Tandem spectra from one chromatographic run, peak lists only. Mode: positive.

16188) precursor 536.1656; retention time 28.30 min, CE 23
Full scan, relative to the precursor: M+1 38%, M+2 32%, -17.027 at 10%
m/z,rel_int
299.0623,1.00
415.0378,0.37
281.0527,0.33
503.1090,0.23
403.1888,0.19
114.8561,0.18
379.9954,0.16

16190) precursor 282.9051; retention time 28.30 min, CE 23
m/z,rel_int
111.8761,1.00
66.9103,0.87
177.0639,0.86
270.0179,0.85
180.0768,0.84
82.0025,0.80
66.9745,0.77

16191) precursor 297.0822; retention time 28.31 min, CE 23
m/z,rel_int
65.9734,1.00
113.0851,0.99
189.0230,0.97
127.9491,0.90
74.9025,0.90
260.1212,0.83

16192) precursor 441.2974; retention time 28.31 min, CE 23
m/z,rel_int
441.2958,1.00
120.0851,0.19

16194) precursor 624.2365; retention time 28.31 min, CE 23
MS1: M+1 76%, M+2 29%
m/z,rel_int
295.1034,1.00
88.9783,0.84
239.0950,0.74
358.6789,0.69
73.0643,0.65
576.4678,0.63
387.3131,0.60

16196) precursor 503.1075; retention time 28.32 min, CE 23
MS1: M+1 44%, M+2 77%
m/z,rel_int
299.0617,1.00
415.0367,0.63
281.0509,0.46
344.9749,0.26
66.0382,0.26
227.8914,0.24
117.9005,0.22
253.1465,0.22
106.1222,0.21

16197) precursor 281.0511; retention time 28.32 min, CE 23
m/z,rel_int
281.0513,1.00
225.1130,0.65
164.0916,0.62
184.0093,0.57

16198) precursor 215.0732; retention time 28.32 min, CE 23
m/z,rel_int
215.0733,1.00
204.9327,0.26
186.9229,0.22
197.9006,0.17
71.0463,0.16

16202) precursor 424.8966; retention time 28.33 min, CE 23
m/z,rel_int
74.0940,1.00
178.9794,0.99
237.9511,0.93
302.2172,0.93
219.1019,0.90

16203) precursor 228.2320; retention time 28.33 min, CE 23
m/z,rel_int
228.2321,1.00
113.8694,0.25
74.8623,0.21
159.2472,0.20
90.8071,0.20
215.6941,0.19

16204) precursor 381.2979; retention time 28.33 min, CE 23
m/z,rel_int
381.3000,1.00
118.8710,0.71
109.1419,0.60

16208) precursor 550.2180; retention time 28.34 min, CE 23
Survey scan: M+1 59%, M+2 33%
m/z,rel_int
207.0638,1.00
129.9319,0.89
350.7113,0.80
322.7094,0.77
434.3971,0.76
87.8680,0.67

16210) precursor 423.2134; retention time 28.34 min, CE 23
m/z,rel_int
423.2141,1.00
227.0006,0.12
58.0262,0.11
131.0696,0.10
118.1284,0.10
150.8901,0.09

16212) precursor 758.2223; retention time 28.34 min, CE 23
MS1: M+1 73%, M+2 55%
m/z,rel_int
299.0616,1.00
429.0885,0.70
503.1074,0.63
415.0363,0.49
355.0697,0.46
359.0285,0.41
281.0511,0.33
239.0945,0.17
221.0851,0.16
149.0452,0.13
167.0556,0.11
341.0188,0.10
295.1038,0.10
225.0434,0.09

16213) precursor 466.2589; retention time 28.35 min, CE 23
m/z,rel_int
166.9019,1.00
448.1794,0.99
239.0659,0.91
147.0740,0.88
284.2324,0.88
309.8970,0.84
262.0385,0.79

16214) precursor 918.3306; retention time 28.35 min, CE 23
m/z,rel_int
194.0515,1.00
243.2880,0.98
302.9735,0.95
320.6698,0.93
183.1134,0.89

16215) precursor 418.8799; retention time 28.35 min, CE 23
m/z,rel_int
283.1560,1.00
401.2596,0.97
368.1658,0.94
195.8150,0.93
100.9926,0.92
310.3230,0.88
322.1573,0.87

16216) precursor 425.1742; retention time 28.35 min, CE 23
m/z,rel_int
425.1737,1.00
99.0703,0.25
144.9926,0.25
84.1350,0.23
205.7341,0.22
54.6598,0.22

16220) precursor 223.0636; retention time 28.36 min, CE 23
m/z,rel_int
223.0642,1.00
71.9954,0.17
89.0577,0.16
113.0106,0.15

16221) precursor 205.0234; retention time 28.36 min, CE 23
m/z,rel_int
205.0231,1.00
88.9781,0.22
123.0799,0.12
130.0836,0.11

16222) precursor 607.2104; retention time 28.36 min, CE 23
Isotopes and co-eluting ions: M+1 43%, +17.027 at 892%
m/z,rel_int
546.6290,1.00
206.0886,0.85
85.8723,0.82
308.9353,0.81
201.9941,0.80
118.0343,0.76

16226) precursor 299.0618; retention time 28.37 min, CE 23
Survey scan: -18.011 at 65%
m/z,rel_int
299.0620,1.00
251.1950,0.37
178.1468,0.35
131.1624,0.29
280.9409,0.29
105.9016,0.29
107.9687,0.28
82.8873,0.27

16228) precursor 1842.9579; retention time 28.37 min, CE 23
m/z,rel_int
202.0885,1.00
163.8642,0.77
172.8926,0.67
1297.4481,0.65
236.3057,0.65
491.1754,0.63
346.7652,0.63
220.6635,0.61
159.4920,0.58
326.5049,0.57
374.1101,0.56
297.6030,0.55

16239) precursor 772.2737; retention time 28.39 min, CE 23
m/z,rel_int
567.0094,1.00
295.1034,0.99
442.6995,0.95
100.8840,0.91
272.0872,0.84
429.6642,0.82
120.0775,0.82
590.8066,0.81
602.2382,0.81
146.8662,0.80

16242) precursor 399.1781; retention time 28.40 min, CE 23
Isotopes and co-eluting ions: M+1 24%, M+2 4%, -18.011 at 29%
m/z,rel_int
399.1778,1.00
59.2469,0.03
197.1651,0.02
58.6192,0.02
51.1076,0.02
55.3724,0.02
54.2938,0.02
61.3736,0.02
66.9103,0.02
199.2799,0.02
151.5366,0.02
65.4204,0.02
60.5453,0.02
68.4822,0.02

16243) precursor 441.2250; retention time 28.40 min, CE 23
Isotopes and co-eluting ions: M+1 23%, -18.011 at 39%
m/z,rel_int
441.2247,1.00
324.0099,0.06
284.7644,0.05
319.8997,0.05
155.1570,0.05
234.8661,0.05
277.8019,0.05
86.0393,0.05

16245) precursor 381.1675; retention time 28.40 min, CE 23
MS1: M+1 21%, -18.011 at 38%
m/z,rel_int
381.1671,1.00
65.0436,0.06
365.2443,0.06
132.1421,0.06

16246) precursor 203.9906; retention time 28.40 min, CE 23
m/z,rel_int
203.9910,1.00
117.0809,0.13

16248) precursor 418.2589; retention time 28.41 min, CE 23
m/z,rel_int
64.0503,1.00
400.6548,0.90
333.1692,0.79
224.9327,0.78
154.8049,0.77

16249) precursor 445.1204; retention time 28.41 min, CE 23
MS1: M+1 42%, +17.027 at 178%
m/z,rel_int
359.0293,1.00
202.0887,0.74
188.2387,0.44
142.8131,0.38
305.3101,0.36

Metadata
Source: Homo sapiens
MS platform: Thermo Orbitrap Exploris 240
Run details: strain: HFF-hTERT fibroblasts; treatment: mock infection; material: cultured fibroblast cells; time: 24 hours post infection; chromatography: Reversed phase; Phenomenex Kinetex C18 (100 x 2.1mm,2.6um); infection status: Uninfected
Title: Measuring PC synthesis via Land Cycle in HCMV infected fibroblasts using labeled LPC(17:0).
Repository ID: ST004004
